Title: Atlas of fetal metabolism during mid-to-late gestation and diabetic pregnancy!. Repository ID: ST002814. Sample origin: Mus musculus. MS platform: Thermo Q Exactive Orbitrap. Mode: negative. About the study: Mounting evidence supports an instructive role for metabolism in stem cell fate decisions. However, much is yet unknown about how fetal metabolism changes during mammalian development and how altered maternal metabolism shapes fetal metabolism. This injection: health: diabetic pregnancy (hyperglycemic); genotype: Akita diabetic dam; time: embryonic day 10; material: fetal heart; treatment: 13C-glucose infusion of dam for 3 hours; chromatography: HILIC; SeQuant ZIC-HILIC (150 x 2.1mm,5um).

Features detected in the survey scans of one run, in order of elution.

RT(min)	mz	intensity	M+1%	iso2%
5.48	485.046	2.5e4	-	-
5.48	659.065	2.5e4	-	-
5.48	94.983	2.0e4	-	-
5.48	185.045	1.9e4	-	-
5.48	93.017	1.8e4	-	-
5.48	305.002	1.8e4	-	-
5.48	204.030	1.8e4	-	-
5.48	213.186	1.7e4	-	-
5.54	199.030	3.6e5	-	-
5.54	198.963	2.1e5	-	-
5.54	399.055	1.7e5	-	-
5.54	199.022	1.0e5	-	-
5.54	317.018	5.0e4	-	-
5.54	434.160	4.6e4	-	-
5.54	399.179	3.5e4	-	-
5.54	357.071	3.1e4	-	-
5.54	404.168	3.0e4	-	-
5.54	298.964	3.0e4	-	-
5.54	200.071	2.4e4	-	-
5.54	184.894	2.3e4	-	-
5.54	810.217	2.3e4	-	-
5.54	421.053	2.3e4	-	-
5.54	435.091	2.2e4	-	-
5.54	164.954	2.1e4	-	-
5.54	618.156	2.0e4	-	-
5.54	589.020	1.8e4	-	-
5.59	243.062	3.1e5	11	-
5.59	199.025	1.7e5	-	-
5.59	199.075	1.6e5	-	-
5.59	190.072	1.5e5	13	-
5.59	182.935	1.3e5	-	-
5.59	383.047	1.2e5	-	-
5.59	199.055	1.2e5	-	-
5.59	182.956	1.1e5	-	-
5.59	443.047	1.1e5	-	-
5.59	265.010	1.1e5	-	-
5.59	78.957	6.4e4	-	-
5.59	236.993	6.2e4	-	-
5.59	116.057	6.2e4	-	-
5.59	99.007	5.5e4	-	-
5.59	217.108	5.5e4	-	-
5.59	254.995	4.5e4	-	-
5.59	184.952	3.5e4	-	-
5.59	190.990	3.4e4	-	-
5.59	239.018	3.0e4	-	-
5.59	393.117	2.8e4	-	-
5.59	398.055	2.7e4	-	-
5.59	116.037	2.5e4	-	-
5.59	116.088	2.5e4	-	-
5.59	168.058	1.8e4	-	-
5.59	428.054	1.7e4	-	-
5.64	443.108	2.3e5	17	-
5.64	199.112	1.8e5	-	-
5.64	324.053	7.6e4	-	-
5.64	199.059	7.1e4	-	-
5.64	429.050	6.8e4	-	-
5.64	261.012	6.6e4	-	-
5.64	458.967	3.4e4	-	-
5.64	297.015	3.0e4	-	-
5.64	798.191	2.8e4	-	-
5.64	630.100	2.5e4	-	-
5.64	152.071	2.0e4	-	-
5.64	432.108	1.9e4	-	-
5.64	231.087	1.8e4	-	-
5.64	854.179	1.8e4	-	-
5.64	235.121	1.6e4	-	-
5.64	143.012	1.5e4	-	-
5.69	171.066	2.8e5	11	-
5.69	576.164	2.6e5	26	-
5.69	420.128	2.5e5	17	-
5.69	353.041	8.7e4	-	-
5.69	143.045	7.5e4	-	-
5.69	116.084	6.5e4	-	-
5.69	150.041	6.4e4	-	-
5.69	93.044	6.3e4	-	-
5.69	157.025	6.2e4	-	-
5.69	128.071	6.0e4	-	-
5.69	375.023	3.3e4	-	-
5.69	324.994	2.7e4	-	-
5.69	480.114	2.6e4	-	-
5.69	437.169	2.6e4	-	-
5.69	85.003	2.6e4	-	-
5.69	406.112	2.6e4	-	-
5.69	125.096	2.5e4	-	-
5.69	280.069	2.5e4	-	-
5.69	286.992	2.2e4	-	-
5.69	109.005	1.9e4	-	-
5.69	510.960	1.7e4	-	-
5.69	228.088	1.7e4	-	-
5.75	380.989	2.0e5	15	-
5.75	199.009	1.6e5	-	-
5.75	450.980	1.5e5	19	-
5.75	351.071	1.5e5	-	-
5.75	293.998	8.9e4	-	-
5.75	388.082	7.5e4	-	-
5.75	379.993	5.5e4	-	-
5.75	422.144	4.0e4	-	-
5.75	116.059	3.9e4	-	-
5.75	598.146	3.9e4	-	-
5.75	373.102	3.3e4	-	-
5.75	379.101	3.3e4	-	-
5.75	349.091	3.2e4	-	-
5.75	556.137	2.1e4	-	-
5.75	185.154	1.9e4	-	-
5.80	294.994	3.4e5	7	-
5.80	372.971	2.1e5	12	-
5.80	233.078	1.5e5	-	-
5.80	392.133	8.0e4	-	-
5.80	371.975	5.3e4	-	-
5.80	182.928	3.6e4	-	-
5.80	267.051	3.6e4	-	-
5.80	245.067	2.1e4	-	-
5.80	402.971	2.0e4	-	-
5.85	137.986	2.2e5	-	-
5.85	122.975	2.0e5	-	-
5.85	152.534	1.6e5	16	-
5.85	173.056	1.2e5	-	-
5.85	632.174	8.6e4	-	-
5.85	215.056	7.7e4	-	-
5.85	189.076	7.3e4	-	-
5.85	258.921	6.3e4	-	-
5.85	208.028	5.4e4	-	-
5.85	279.099	3.6e4	-	-
5.85	126.002	3.4e4	-	-
5.85	283.079	3.2e4	-	-
5.85	296.074	3.1e4	-	-
5.85	377.142	2.7e4	-	-
5.85	587.207	2.6e4	-	-
5.85	231.124	2.4e4	-	-
5.85	387.081	2.1e4	-	-
5.85	392.168	2.0e4	-	-
5.85	390.982	1.9e4	-	-
5.85	257.925	1.8e4	-	-
5.90	151.025	2.8e5	8	-
5.90	398.101	1.1e5	-	-
5.90	155.011	9.7e4	-	-
5.90	206.046	9.4e4	-	-
5.90	220.082	9.3e4	-	-
5.90	250.037	8.4e4	-	-
5.90	374.103	6.8e4	-	-
5.90	230.010	6.3e4	-	-
5.90	276.932	5.7e4	-	-
5.90	326.961	5.3e4	-	-
5.90	114.087	4.7e4	-	-
5.90	217.072	4.2e4	-	-
5.90	298.914	3.9e4	-	-
5.90	154.048	3.6e4	-	-
5.90	174.977	3.0e4	-	-
5.90	480.141	2.9e4	-	-
5.90	364.084	2.6e4	-	-
5.90	131.070	2.5e4	-	-
5.90	134.972	2.3e4	-	-
5.90	290.029	2.3e4	-	-
5.90	312.103	2.2e4	-	-
5.90	215.047	2.2e4	-	-
5.90	188.024	2.0e4	-	-
5.90	186.077	1.9e4	-	-
5.90	187.036	1.8e4	-	-
5.90	166.065	1.7e4	-	-
5.90	220.936	1.6e4	-	-
5.96	140.985	1.3e5	-	-
5.96	122.967	5.5e4	-	-
5.96	336.899	5.0e4	-	-
5.96	235.954	4.7e4	-	-
5.96	356.093	4.7e4	-	-
5.96	242.034	4.0e4	-	-
5.96	232.925	3.4e4	-	-
5.96	185.056	3.3e4	-	-
5.96	202.072	3.1e4	-	-
5.96	366.053	3.0e4	-	-
5.96	171.041	2.9e4	-	-
5.96	253.019	2.8e4	-	-
5.96	193.050	2.8e4	-	-
5.96	391.572	2.6e4	-	-
5.96	238.031	2.5e4	-	-
5.96	188.939	2.5e4	-	-
5.96	329.088	2.4e4	-	-
5.96	406.903	2.3e4	-	-
5.96	139.998	2.1e4	-	-
5.96	194.940	1.8e4	-	-
5.96	166.957	1.7e4	-	-
5.96	112.039	1.7e4	-	-
6.01	256.050	2.2e5	-	-
6.01	152.001	1.6e5	-	-
6.01	177.040	1.0e5	-	-
6.01	282.085	7.3e4	-	-
6.01	784.151	6.6e4	28	-
6.01	184.967	6.5e4	-	-
6.01	154.946	5.7e4	-	-
6.01	114.059	5.4e4	-	-
6.01	114.042	4.5e4	-	-
6.01	114.039	3.3e4	-	-
6.01	114.058	3.2e4	-	-
6.01	174.954	3.0e4	-	-
6.01	182.981	2.9e4	-	-
6.01	215.023	2.8e4	-	-
6.01	233.103	2.2e4	-	-
6.01	115.052	2.2e4	-	-
6.01	302.136	2.0e4	-	-
6.01	264.109	1.6e4	-	-
